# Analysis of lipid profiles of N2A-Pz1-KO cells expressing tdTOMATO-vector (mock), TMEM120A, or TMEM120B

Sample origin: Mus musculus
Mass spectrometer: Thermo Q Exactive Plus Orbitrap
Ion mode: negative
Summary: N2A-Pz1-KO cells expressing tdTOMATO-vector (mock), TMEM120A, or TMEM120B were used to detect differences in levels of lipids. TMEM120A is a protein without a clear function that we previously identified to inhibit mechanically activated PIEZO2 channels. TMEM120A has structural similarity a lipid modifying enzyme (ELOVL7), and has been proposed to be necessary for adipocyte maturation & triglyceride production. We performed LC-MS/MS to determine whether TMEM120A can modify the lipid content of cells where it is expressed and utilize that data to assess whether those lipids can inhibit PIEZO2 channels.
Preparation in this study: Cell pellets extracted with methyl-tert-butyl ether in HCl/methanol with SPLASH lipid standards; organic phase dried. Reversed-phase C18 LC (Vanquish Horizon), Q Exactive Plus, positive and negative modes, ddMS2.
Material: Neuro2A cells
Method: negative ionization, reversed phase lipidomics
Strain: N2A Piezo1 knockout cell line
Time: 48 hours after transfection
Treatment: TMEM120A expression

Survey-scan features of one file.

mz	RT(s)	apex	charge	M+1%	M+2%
492.3455	700	1.1e5	-	-	-
421.2100	700	9.1e4	-	-	-
539.3947	700	8.1e4	-	-	-
260.0452	700	5.9e4	-	-	-
461.2283	700	5.8e4	-	-	-
271.2280	700	5.7e4	-	-	-
540.3981	700	5.7e4	-	-	-
457.3703	700	4.3e4	-	-	-
293.1755	700	4.1e4	-	-	-
204.9423	700	1.4e5	-	-	-
749.4950	700	1.3e5	-	-	-
528.2606	700	1.1e5	-	-	-
463.3638	700	9.9e4	-	-	-
831.4969	700	6.9e4	-	-	-
443.3547	700	6.2e4	-	-	-
345.2726	700	5.5e4	-	-	-
467.3572	700	5.3e4	-	-	-
267.1437	700	4.3e4	-	-	-
551.5037	700	4.2e4	-	-	-
613.5204	700	3.9e4	-	-	-
366.2258	701	2.3e5	-	-	-
431.0478	701	1.8e5	-	-	-
327.2539	701	1.5e5	-	-	-
409.2432	701	4.6e4	-	-	-
209.0043	701	4.5e4	-	-	-
456.2799	701	4.3e4	-	-	-
252.9980	701	4.1e4	-	-	-
369.2619	701	3.8e4	-	-	-
467.0058	701	1.1e5	-	-	-
239.0597	701	7.3e4	-	-	-
414.2699	701	6.4e4	-	-	-
415.3218	701	4.7e4	-	-	-
656.4243	701	4.5e4	-	-	-
427.0536	702	1.8e5	-	-	-
254.2206	702	4.7e4	-	-	-
810.5519	702	2.5e5	-	-	-
204.9422	702	1.4e5	-	-	-
630.3752	702	1.3e5	-	-	-
610.2646	702	5.0e4	-	-	-
494.3611	702	4.9e4	-	-	-
502.2451	702	4.3e4	-	-	-
436.2922	703	9.8e4	-	-	-
403.2640	703	9.6e4	1	34	-
281.4007	703	9.0e4	-	-	-
837.2814	703	8.8e4	1	35	-
881.5062	703	6.6e4	-	-	-
712.3792	703	5.1e4	-	-	-
413.2671	703	1.9e5	-	-	-
375.2921	703	9.9e4	-	-	-
503.2131	703	6.8e4	-	-	-
417.3584	703	5.6e4	-	-	-
892.5560	703	5.4e4	-	-	-
466.0121	703	5.3e4	-	-	-
367.2407	704	4.0e4	-	-	-
217.0030	704	3.0e5	-	-	-
429.0506	704	2.5e5	1	24	-
811.5553	704	1.4e5	-	-	-
291.0073	704	1.1e5	-	-	-
416.0219	704	4.4e4	-	-	-
393.2817	704	4.3e4	-	-	-
882.5083	704	3.8e4	-	-	-
807.5522	705	5.3e4	-	-	-
427.2520	705	4.0e4	-	-	-
474.3619	705	1.5e5	-	-	-
437.2886	705	1.3e5	1	24	-
355.2852	705	7.5e4	-	-	-
353.3058	705	5.8e4	-	-	-
631.3785	705	5.6e4	-	-	-
284.2586	705	4.5e4	-	-	-
495.2702	705	4.0e4	-	-	-
228.0574	705	3.9e4	-	-	-
234.0260	706	7.2e4	-	-	-
477.3589	706	7.5e4	-	-	-
299.0059	706	6.0e4	-	-	-
1040.5304	706	3.9e4	-	-	-
217.0030	707	2.9e5	-	-	-
796.5268	707	1.6e5	1	27	-
226.0576	707	1.6e5	-	-	-
261.0416	707	1.3e5	-	-	-
305.0487	707	5.4e4	-	-	-
385.3434	707	5.2e4	-	-	-
310.2750	707	4.7e4	-	-	-
636.4246	707	4.6e4	-	-	-
384.3230	707	4.2e4	-	-	-
203.9460	707	8.6e4	-	-	-
306.0264	707	7.7e4	-	-	-
208.9909	707	4.0e4	-	-	-
876.5253	708	2.4e5	1	47	13
433.2547	708	7.2e4	-	-	-
239.0338	708	4.6e4	-	-	-
374.2767	709	7.2e4	-	-	-
373.2748	709	7.1e4	-	-	-
441.3697	709	5.5e4	-	-	-
856.5381	709	4.2e4	1	64	-
204.9424	709	1.3e5	-	-	-
235.0224	709	6.1e4	-	-	-
495.4415	709	5.4e4	-	-	-
515.2575	709	4.3e4	-	-	-
770.4768	710	5.4e4	-	-	-
351.2515	710	2.5e5	1	23	-
373.0104	710	8.7e4	-	-	-
791.4891	710	6.9e4	1	61	-
330.2696	710	5.2e4	-	-	-
319.2641	711	1.6e5	1	25	-
959.5325	711	4.4e4	-	-	-
271.2555	711	6.8e4	-	-	-
465.4312	711	6.3e4	1	37	-
780.5056	712	5.4e4	1	44	-
693.4725	712	5.0e4	-	-	-
714.8981	713	4.1e4	2	82	-
805.4891	714	7.3e4	1	42	-
469.3533	714	3.8e4	-	-	-
931.5212	714	1.2e5	-	-	-
981.5231	715	7.1e4	-	-	-
403.2522	715	1.0e5	-	-	-
369.2817	716	1.6e5	1	25	-
368.2853	716	4.1e4	-	-	-
638.4403	716	2.0e5	1	37	-
224.0234	716	6.6e4	-	-	-
412.2923	717	1.7e5	1	21	43
717.4722	717	6.2e4	1	37	-
592.4064	717	5.7e4	-	-	-
551.0317	717	4.1e4	-	-	-
982.5266	717	4.0e4	-	-	-
708.4832	717	1.5e5	1	46	-
471.2702	717	9.4e4	-	-	-
927.5393	717	4.0e4	-	-	-
413.2887	718	3.1e5	-	-	-
902.5406	718	8.2e4	1	60	-
497.3998	718	4.8e4	-	-	-
905.5062	718	4.3e4	1	54	-
451.2829	718	4.0e4	-	-	-
851.5887	718	4.3e4	-	-	-
788.5334	719	6.5e4	-	-	-
810.5161	719	6.4e4	1	46	-
865.5054	719	6.2e4	1	52	-
479.3143	719	4.0e4	-	-	-
296.2675	719	2.2e5	-	-	-
455.0134	719	5.1e4	-	-	-
821.5204	720	2.2e5	-	-	-
664.4555	720	2.2e5	1	40	-
591.4029	720	1.6e5	-	-	-
521.3609	720	7.0e4	1	37	-
401.2888	720	5.6e4	-	-	-
475.3639	720	1.6e5	1	40	-
1154.7175	720	7.6e4	1	26	-
721.4942	720	4.2e4	-	-	-
917.5421	720	4.0e4	-	-	-
204.9424	721	1.1e5	-	-	-
449.0417	721	8.0e4	-	-	-
357.2798	721	1.3e5	-	-	-
403.3428	721	1.2e5	1	26	-
377.2673	721	8.9e4	1	19	-
850.5851	721	8.6e4	-	-	-
388.0294	722	4.1e4	-	-	-
536.3717	723	9.9e4	-	-	-
694.4674	723	5.5e4	-	-	-
746.4599	723	4.5e4	-	-	-
718.4663	724	5.2e4	1	46	-
450.3243	724	4.4e4	-	-	-
720.4914	724	1.7e5	-	-	-
469.0291	724	1.2e5	-	-	-
565.3746	724	8.2e4	-	-	-
801.4921	724	5.9e4	-	-	-
261.0243	724	4.6e4	-	-	-
234.9758	725	1.9e5	-	-	-
280.9786	725	4.8e4	-	-	-
808.5728	725	5.3e4	-	-	-
387.0260	726	3.1e5	-	-	-
285.0355	726	2.3e5	-	-	-
367.0385	726	1.4e5	-	-	-
796.5729	727	6.1e4	-	-	-
876.6002	727	6.1e4	-	-	-
912.5479	727	5.9e4	-	-	-
206.0071	727	1.1e5	-	-	-
265.0482	727	8.3e4	-	-	-
362.9816	727	4.0e4	-	-	-
620.4145	728	5.5e4	1	43	-
478.3181	728	5.0e4	-	-	-
226.0577	728	1.7e5	-	-	-
855.5064	728	1.3e5	-	-	-
743.4875	728	5.5e4	-	-	-
884.5256	729	1.0e5	-	-	-
838.5854	729	7.7e4	-	-	-
781.4895	729	6.2e4	-	-	-
644.3909	729	5.6e4	-	-	-
940.5812	729	4.7e4	-	-	-
644.4356	729	6.0e4	-	-	-
862.5460	729	5.2e4	1	58	-
834.5880	730	1.9e5	1	59	-
781.5452	730	1.4e5	-	-	-
835.2636	730	1.4e5	3	81	-
611.2766	730	1.3e5	-	-	-
347.2866	730	7.7e4	-	-	-
856.5103	730	6.9e4	-	-	-
515.2574	730	6.5e4	-	-	-
748.5147	730	5.3e4	-	-	-
477.3584	730	3.9e4	-	-	-
443.0662	730	1.8e5	-	-	-
795.5050	730	1.8e5	-	-	-
296.2593	730	1.6e5	-	-	-
433.2545	730	1.0e5	-	-	-
833.2924	731	2.6e5	-	-	-
509.2855	731	1.7e5	-	-	-
827.5068	731	1.7e5	1	42	-
288.9938	731	8.5e4	-	-	-
387.2960	731	2.8e5	-	-	-
780.5417	731	2.7e5	-	-	-
477.0273	731	1.6e5	-	-	-
450.2447	731	1.4e5	-	-	-
469.3726	731	1.2e5	-	-	-
383.3166	731	1.0e5	-	-	-
561.4863	731	1.0e5	-	-	-
342.2260	731	9.6e4	-	-	-
600.4283	731	9.2e4	-	-	-
475.0303	731	7.9e4	-	-	-
324.2986	732	2.9e5	-	-	-
883.5222	732	2.3e5	-	-	-
465.3065	732	2.0e5	-	-	-
428.2861	732	1.6e5	-	-	-
754.5298	732	1.6e5	-	-	-
391.2942	732	1.6e5	-	-	-
461.0145	732	1.6e5	-	-	-
343.2195	732	1.3e5	-	-	-
391.2838	732	6.9e4	-	-	-
405.3006	732	2.9e5	-	-	-
617.4189	732	1.2e5	-	-	-
369.2451	732	1.2e5	-	-	-
459.2921	732	1.1e5	-	-	-
283.1332	732	8.6e4	-	-	-
747.5092	733	1.8e5	-	-	-
347.2872	733	1.8e5	-	-	-
321.2797	733	1.6e5	-	-	-
458.2955	733	1.5e5	-	-	-
236.9713	733	1.0e5	-	-	-
822.5242	733	9.6e4	-	-	-
977.7781	733	2.3e5	-	-	-
896.7771	733	2.1e5	-	-	-
734.4983	733	1.5e5	-	-	-
381.2482	733	1.5e5	-	-	-
383.1892	733	1.4e5	-	-	-
216.0383	733	1.3e5	-	-	-
911.5436	733	1.3e5	-	-	-
609.5830	733	9.8e4	-	-	-
239.0596	733	8.0e4	-	-	-
421.2989	734	2.8e5	1	43	-
321.2377	734	2.7e5	-	-	-
284.1136	734	1.2e5	-	-	-
282.9615	734	1.2e5	-	-	-
432.3390	734	2.1e5	-	-	-
1056.5399	734	1.7e5	-	-	-
479.0243	734	1.5e5	-	-	-
441.2532	734	1.4e5	-	-	-
239.1288	734	1.2e5	-	-	-
445.0634	734	9.9e4	-	-	-
387.3284	735	2.8e5	-	-	-
423.2256	735	2.5e5	-	-	-
693.4722	735	2.4e5	1	60	-
895.7738	735	2.2e5	-	-	-
417.2805	735	2.2e5	-	-	-
261.0415	735	2.2e5	-	-	-
221.0231	735	1.8e5	-	-	-
463.2440	735	1.5e5	-	-	-
991.5413	735	1.3e5	-	-	-
229.9694	735	1.2e5	-	-	-
808.2446	735	1.1e5	-	-	-
490.8913	735	8.6e4	-	-	-
882.5236	735	2.6e5	-	-	-
445.3339	735	2.6e5	-	-	-
220.0267	735	2.2e5	-	-	-
430.3394	735	2.2e5	-	-	-
793.5045	735	1.8e5	-	-	-
284.4191	735	1.7e5	-	-	-
477.0272	735	1.6e5	-	-	-
461.2873	735	1.5e5	-	-	-
204.9423	735	1.3e5	-	-	-
580.3387	735	1.1e5	-	-	-
263.0343	736	2.7e5	-	-	-
348.2805	736	2.6e5	-	-	-
1152.7103	736	2.0e5	-	-	-
320.2441	736	1.7e5	-	-	-
416.2842	736	1.4e5	-	-	-
283.3153	736	2.3e5	-	-	-
445.3531	736	2.1e5	-	-	-
283.2103	736	2.0e5	-	-	-
915.6009	736	1.7e5	-	-	-
1057.5434	736	1.6e5	1	79	-
512.2439	736	1.6e5	-	-	-
441.0691	736	1.5e5	-	-	-
257.2397	736	1.2e5	-	-	-
240.9786	736	1.2e5	-	-	-
486.8974	736	8.5e4	-	-	-
217.0347	737	2.6e5	-	-	-
407.3139	737	1.5e5	-	-	-
427.0535	737	1.2e5	-	-	-
213.1495	737	8.5e4	-	-	-
934.2986	737	1.7e5	-	-	-
219.0300	737	1.3e5	-	-	-
234.0260	737	9.2e4	-	-	-
293.1759	737	8.7e4	-	-	-
643.4340	738	1.0e5	-	-	-
794.5211	738	1.0e5	-	-	-
769.5043	738	1.0e5	-	-	-
565.5198	738	9.2e4	-	-	-
510.2890	738	8.6e4	-	-	-
475.0301	738	8.5e4	-	-	-
283.3960	738	9.5e4	-	-	-
835.3077	738	9.1e4	-	-	-
341.2226	739	3.0e5	-	-	-
351.2206	739	1.0e5	-	-	-
496.9723	739	9.0e4	-	-	-
615.5333	739	2.2e5	1	41	-
932.2829	739	2.0e5	-	-	-
402.3076	739	1.9e5	-	-	-
437.2746	739	1.3e5	-	-	-
429.3199	739	1.2e5	-	-	-
433.2544	739	1.1e5	-	-	-
297.2433	739	7.8e4	-	-	-
669.5838	740	1.4e5	-	-	-
471.3687	740	1.3e5	-	-	-
445.0631	740	1.0e5	-	-	-
446.3374	740	9.6e4	-	-	-
419.2389	740	8.6e4	-	-	-
330.2727	740	8.2e4	-	-	-
449.2758	740	7.8e4	-	-	-
796.5238	740	6.8e4	-	-	-
754.4663	741	1.5e5	-	-	-
473.2858	741	1.5e5	-	-	-
369.3006	741	1.3e5	-	-	-
204.9422	741	1.0e5	-	-	-
806.5568	741	9.4e4	-	-	-
853.5257	741	7.8e4	-	-	-
415.2845	741	6.5e4	-	-	-
283.3954	741	6.0e4	-	-	-
225.1496	741	6.0e4	-	-	-
1139.7727	741	5.4e4	-	-	-
355.3214	741	1.3e5	-	-	-
216.0383	741	6.7e4	-	-	-
497.1669	741	6.1e4	-	-	-
202.9397	741	4.0e4	-	-	-
232.9753	742	9.9e4	-	-	-
367.0384	742	9.8e4	-	-	-
766.4532	742	8.1e4	-	-	-
617.4190	742	5.0e4	-	-	-
934.5398	742	3.1e5	-	-	-
772.5237	742	2.9e5	-	-	-
372.3005	742	1.3e5	-	-	-
283.4187	742	1.0e5	-	-	-
841.5259	742	9.7e4	-	-	-
854.5280	742	5.1e4	-	-	-
838.5127	742	5.1e4	-	-	-
915.5239	743	2.9e5	-	-	-
697.5373	743	1.1e5	-	-	-
498.9695	743	8.3e4	-	-	-
739.4238	743	6.6e4	-	-	-
467.0056	743	6.5e4	-	-	-
308.2675	743	6.3e4	-	-	-
716.5240	743	5.6e4	-	-	-
997.5278	743	4.9e4	-	-	-
360.2800	743	4.3e4	-	-	-
721.5042	743	2.7e5	-	-	-
416.3076	743	1.5e5	-	-	-
204.0358	743	1.2e5	-	-	-
453.2982	743	7.0e4	-	-	-
363.2516	743	7.0e4	-	-	-
298.1563	743	5.8e4	-	-	-
273.9764	743	5.7e4	-	-	-
474.2891	743	5.4e4	-	-	-
1057.5428	743	5.2e4	-	-	-
685.2018	743	4.1e4	-	-	-
940.5811	744	1.9e5	1	48	-
370.3007	744	1.6e5	-	-	-
201.0255	744	1.3e5	-	-	-
415.3111	744	8.9e4	-	-	-
482.2541	744	7.0e4	-	-	-
1062.7968	744	6.2e4	-	-	-
416.0217	744	6.0e4	-	-	-
612.2800	744	5.2e4	-	-	-
232.0853	744	5.0e4	-	-	-
624.3153	744	4.9e4	-	-	-
591.2885	744	4.9e4	-	-	-
836.4704	744	4.9e4	-	-	-
420.2941	744	4.8e4	-	-	-
894.3057	744	4.7e4	-	-	-
405.2675	744	2.4e5	-	-	-
373.2929	744	1.2e5	-	-	-
580.2889	744	1.1e5	1	37	-
269.2122	744	8.4e4	-	-	-
1021.5274	744	6.4e4	-	-	-
597.5630	744	5.2e4	-	-	-
939.5235	745	2.6e5	1	57	15
520.3509	745	1.6e5	-	-	-
738.4204	745	1.1e5	-	-	-
743.5989	745	9.2e4	1	71	-
257.2396	745	8.7e4	-	-	-
1015.5405	745	8.0e4	-	-	-
721.9191	745	7.1e4	2	66	-
419.2832	745	6.3e4	-	-	-
431.3167	745	6.1e4	-	-	-
985.5543	745	5.2e4	-	-	-
